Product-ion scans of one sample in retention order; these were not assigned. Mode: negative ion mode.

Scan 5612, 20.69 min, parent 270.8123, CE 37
Very strong (>60%) at m/z 126.9052.

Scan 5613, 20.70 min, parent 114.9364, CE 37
Very strong (>60%) at m/z 114.9362.
Medium (5-25%) at m/z 72.4019; 85.9321; 96.3869.
Weak (<5%) at m/z 60.3185.

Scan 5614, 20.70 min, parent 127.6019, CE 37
Very strong (>60%) at m/z 51.2566; 52.6226; 68.9630; 74.7160.

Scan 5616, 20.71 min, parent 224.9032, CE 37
Very strong (>60%) at m/z 126.9051.
Medium (5-25%) at m/z 71.1378.

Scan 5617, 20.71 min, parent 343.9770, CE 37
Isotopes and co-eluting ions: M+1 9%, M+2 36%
Very strong (>60%) at m/z 98.9491.
Medium (5-25%) at m/z 71.9927; 71.9962; 89.9127; 190.1242; 317.8871.

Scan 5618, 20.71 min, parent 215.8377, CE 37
Very strong (>60%) at m/z 215.8381.
Strong (25-60%) at m/z 126.9051.
Weak (<5%) at m/z 68.0364; 136.8303.

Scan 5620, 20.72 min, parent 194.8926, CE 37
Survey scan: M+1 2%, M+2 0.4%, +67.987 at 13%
Very strong (>60%) at m/z 126.9053.
Weak (<5%) at m/z 194.8932.

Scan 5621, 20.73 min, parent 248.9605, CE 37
Very strong (>60%) at m/z 98.9492.
Medium (5-25%) at m/z 112.9857; 126.9051.

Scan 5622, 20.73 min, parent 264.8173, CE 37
Very strong (>60%) at m/z 98.9492; 126.9052.
Medium (5-25%) at m/z 86.8654; 112.9855.

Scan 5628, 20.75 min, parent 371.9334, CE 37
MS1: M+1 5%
Very strong (>60%) at m/z 126.9051.

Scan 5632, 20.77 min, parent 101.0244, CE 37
Very strong (>60%) at m/z 84.9513.

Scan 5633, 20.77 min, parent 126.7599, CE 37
Very strong (>60%) at m/z 126.9052.
Weak (<5%) at m/z 127.0515.

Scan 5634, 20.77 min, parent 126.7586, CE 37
Very strong (>60%) at m/z 126.9052.
Weak (<5%) at m/z 127.0514.

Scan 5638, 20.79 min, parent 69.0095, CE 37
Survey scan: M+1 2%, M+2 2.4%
Very strong (>60%) at m/z 69.0095.
Medium (5-25%) at m/z 53.9139.

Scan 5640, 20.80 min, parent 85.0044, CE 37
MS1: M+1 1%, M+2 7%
Very strong (>60%) at m/z 85.0043.
Medium (5-25%) at m/z 58.7049; 66.5234.

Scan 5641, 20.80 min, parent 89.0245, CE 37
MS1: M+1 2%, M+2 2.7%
Very strong (>60%) at m/z 89.0246.
Strong (25-60%) at m/z 72.3750.
Medium (5-25%) at m/z 65.4676.

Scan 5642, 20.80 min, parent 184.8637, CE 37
Very strong (>60%) at m/z 126.9050.
Strong (25-60%) at m/z 184.8637.
Weak (<5%) at m/z 86.9986; 95.8090; 114.3832; 159.6791.

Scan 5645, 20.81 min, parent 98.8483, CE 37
Very strong (>60%) at m/z 82.9542.

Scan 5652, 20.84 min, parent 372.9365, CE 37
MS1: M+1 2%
Very strong (>60%) at m/z 126.9053.
Weak (<5%) at m/z 72.4337.

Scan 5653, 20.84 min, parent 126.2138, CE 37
Very strong (>60%) at m/z 72.5742; 126.2111.
Strong (25-60%) at m/z 62.4146; 70.8044; 92.5139; 98.0618; 115.8676.

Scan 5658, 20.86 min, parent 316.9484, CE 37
Very strong (>60%) at m/z 112.9858.
Strong (25-60%) at m/z 126.9052.

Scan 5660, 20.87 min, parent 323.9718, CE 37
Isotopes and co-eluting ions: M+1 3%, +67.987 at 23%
Very strong (>60%) at m/z 126.9050.
Medium (5-25%) at m/z 72.1648; 251.9494.
Weak (<5%) at m/z 50.1784; 51.2918; 58.7635; 69.2064; 69.7512; 72.1611; 85.2665; 121.1816; 133.6184; 148.7218; 204.4606; 297.5506.

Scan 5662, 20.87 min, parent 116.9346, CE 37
Very strong (>60%) at m/z 73.0295; 116.9347.

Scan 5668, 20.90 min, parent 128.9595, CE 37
Very strong (>60%) at m/z 51.9287; 54.8604; 59.5394; 61.5949; 65.1698; 72.6364; 89.6033.

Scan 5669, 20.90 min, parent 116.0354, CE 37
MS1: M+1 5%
Very strong (>60%) at m/z 71.8650.
Strong (25-60%) at m/z 55.3332; 69.6638; 71.2857; 71.8615; 89.0145; 90.4173.

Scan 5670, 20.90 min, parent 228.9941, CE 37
Very strong (>60%) at m/z 73.0037; 94.0435; 98.9606; 152.8876; 180.9600.

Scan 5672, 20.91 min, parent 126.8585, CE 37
Very strong (>60%) at m/z 126.9051.

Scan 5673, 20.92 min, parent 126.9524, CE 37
Very strong (>60%) at m/z 126.9051.

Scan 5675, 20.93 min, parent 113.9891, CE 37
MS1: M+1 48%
Very strong (>60%) at m/z 56.3195; 67.6080; 72.5264; 77.3066; 92.3066.

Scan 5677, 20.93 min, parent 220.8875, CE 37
Very strong (>60%) at m/z 98.9492.
Medium (5-25%) at m/z 65.7086; 89.5994; 111.2383; 155.4058; 165.9984; 187.0071; 191.3897; 212.4160.

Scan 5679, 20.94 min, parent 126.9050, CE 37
Very strong (>60%) at m/z 126.9051.

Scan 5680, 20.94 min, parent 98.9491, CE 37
Very strong (>60%) at m/z 98.9492.
Weak (<5%) at m/z 82.9544.

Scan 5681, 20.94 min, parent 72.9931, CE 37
Very strong (>60%) at m/z 72.9929.
Strong (25-60%) at m/z 58.5861.

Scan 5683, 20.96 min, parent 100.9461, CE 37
Very strong (>60%) at m/z 100.9462.
Weak (<5%) at m/z 84.9512.

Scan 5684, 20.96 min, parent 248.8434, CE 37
Very strong (>60%) at m/z 98.9491.
Medium (5-25%) at m/z 112.9859; 126.9051; 248.8435.

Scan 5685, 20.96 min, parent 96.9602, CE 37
Very strong (>60%) at m/z 96.9601.
Medium (5-25%) at m/z 66.5654; 70.2473; 78.9592.

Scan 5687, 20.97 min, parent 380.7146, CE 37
Very strong (>60%) at m/z 126.9051.
Medium (5-25%) at m/z 380.7150.

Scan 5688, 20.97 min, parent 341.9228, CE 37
Very strong (>60%) at m/z 126.9051.
Weak (<5%) at m/z 72.3445; 106.5284; 312.6051.

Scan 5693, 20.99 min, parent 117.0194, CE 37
Very strong (>60%) at m/z 73.0295.
Strong (25-60%) at m/z 117.0207.

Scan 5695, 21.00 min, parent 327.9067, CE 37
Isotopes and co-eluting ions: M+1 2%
Very strong (>60%) at m/z 126.9052.

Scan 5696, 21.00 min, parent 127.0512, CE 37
Very strong (>60%) at m/z 126.9052.

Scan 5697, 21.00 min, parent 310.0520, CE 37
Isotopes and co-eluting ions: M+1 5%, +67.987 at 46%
Very strong (>60%) at m/z 102.0560; 126.9050.
Strong (25-60%) at m/z 170.0438; 174.0772.

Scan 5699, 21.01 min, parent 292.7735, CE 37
Very strong (>60%) at m/z 126.9050.
Strong (25-60%) at m/z 292.7732.

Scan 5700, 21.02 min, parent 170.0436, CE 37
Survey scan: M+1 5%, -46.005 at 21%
Very strong (>60%) at m/z 102.0560.
Medium (5-25%) at m/z 71.9723; 71.9757; 133.1284; 153.1602.

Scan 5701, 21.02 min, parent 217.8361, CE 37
Very strong (>60%) at m/z 217.8366.
Strong (25-60%) at m/z 126.9053.
Medium (5-25%) at m/z 64.9077; 70.4826; 72.5915; 185.6457.

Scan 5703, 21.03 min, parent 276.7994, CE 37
Very strong (>60%) at m/z 126.9051; 276.7995.

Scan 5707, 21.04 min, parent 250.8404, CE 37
Very strong (>60%) at m/z 100.9461.
Medium (5-25%) at m/z 126.9051; 250.8402.

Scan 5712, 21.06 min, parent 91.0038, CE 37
Very strong (>60%) at m/z 72.4166.
Strong (25-60%) at m/z 72.3055; 72.8279; 74.5461.

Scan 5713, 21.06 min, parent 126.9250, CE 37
Very strong (>60%) at m/z 126.9051.
Weak (<5%) at m/z 127.0512.

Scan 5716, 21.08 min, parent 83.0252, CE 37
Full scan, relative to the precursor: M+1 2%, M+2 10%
Very strong (>60%) at m/z 83.0251.
Medium (5-25%) at m/z 67.1004; 70.0879.

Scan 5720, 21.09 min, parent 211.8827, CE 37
Very strong (>60%) at m/z 126.9051.
Medium (5-25%) at m/z 72.4162.
Weak (<5%) at m/z 50.3865; 151.4308; 211.8833.

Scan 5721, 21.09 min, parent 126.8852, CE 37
Very strong (>60%) at m/z 126.9052.

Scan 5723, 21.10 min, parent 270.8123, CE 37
Very strong (>60%) at m/z 126.9052.

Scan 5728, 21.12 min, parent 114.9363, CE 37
Very strong (>60%) at m/z 114.9365.
Medium (5-25%) at m/z 72.4029; 77.7904; 95.5252.

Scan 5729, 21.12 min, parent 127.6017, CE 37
Very strong (>60%) at m/z 80.0958; 83.0058.

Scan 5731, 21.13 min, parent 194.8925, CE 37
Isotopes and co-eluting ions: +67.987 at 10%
Very strong (>60%) at m/z 126.9051.
Weak (<5%) at m/z 194.8930.

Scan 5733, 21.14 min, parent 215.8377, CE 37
Very strong (>60%) at m/z 215.8380.
Strong (25-60%) at m/z 126.9051.
Weak (<5%) at m/z 77.8722; 78.0184.

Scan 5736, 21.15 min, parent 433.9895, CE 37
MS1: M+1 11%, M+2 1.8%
Very strong (>60%) at m/z 126.9052.
Medium (5-25%) at m/z 306.0776.

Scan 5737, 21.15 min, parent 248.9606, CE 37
Very strong (>60%) at m/z 98.9491.
Medium (5-25%) at m/z 112.9860; 126.9050.

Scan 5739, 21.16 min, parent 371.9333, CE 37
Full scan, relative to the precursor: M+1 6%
Very strong (>60%) at m/z 126.9051.

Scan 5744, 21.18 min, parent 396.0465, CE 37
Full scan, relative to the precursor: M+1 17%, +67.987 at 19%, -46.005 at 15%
Very strong (>60%) at m/z 328.0597; 350.0418.
Strong (25-60%) at m/z 304.0533.
Medium (5-25%) at m/z 98.9494; 150.0180; 160.0080; 181.0602; 181.9889; 197.7706; 320.3655.

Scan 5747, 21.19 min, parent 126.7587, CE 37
Very strong (>60%) at m/z 126.9051.

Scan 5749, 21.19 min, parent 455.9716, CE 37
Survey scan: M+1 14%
Very strong (>60%) at m/z 126.9054; 328.0593.
Medium (5-25%) at m/z 64.0808; 119.0553; 150.0165; 190.2133; 207.0372; 258.8978; 294.0715; 306.0789; 360.9690.

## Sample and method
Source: Mus musculus
Mass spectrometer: Thermo Q Exactive Plus Orbitrap
Preparation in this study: Hepatocytes extracted on dry ice with 80:20 methanol:water, dried, reconstituted in acetonitrile:methanol:water; mixed mode HILICpak VT50 2D column, Q Exactive Plus, negative ESI, full MS 65-975 m/z.
Study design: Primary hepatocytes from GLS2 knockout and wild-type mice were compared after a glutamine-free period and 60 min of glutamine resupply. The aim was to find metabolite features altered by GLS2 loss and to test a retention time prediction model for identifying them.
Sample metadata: time: 60 min after glutamine; treatment: 5 mM glutamine resupply after glutamine-free medium; material: primary hepatocytes; genotype: wild type
Title: GLS2KO vs WT mouse hepatocytes
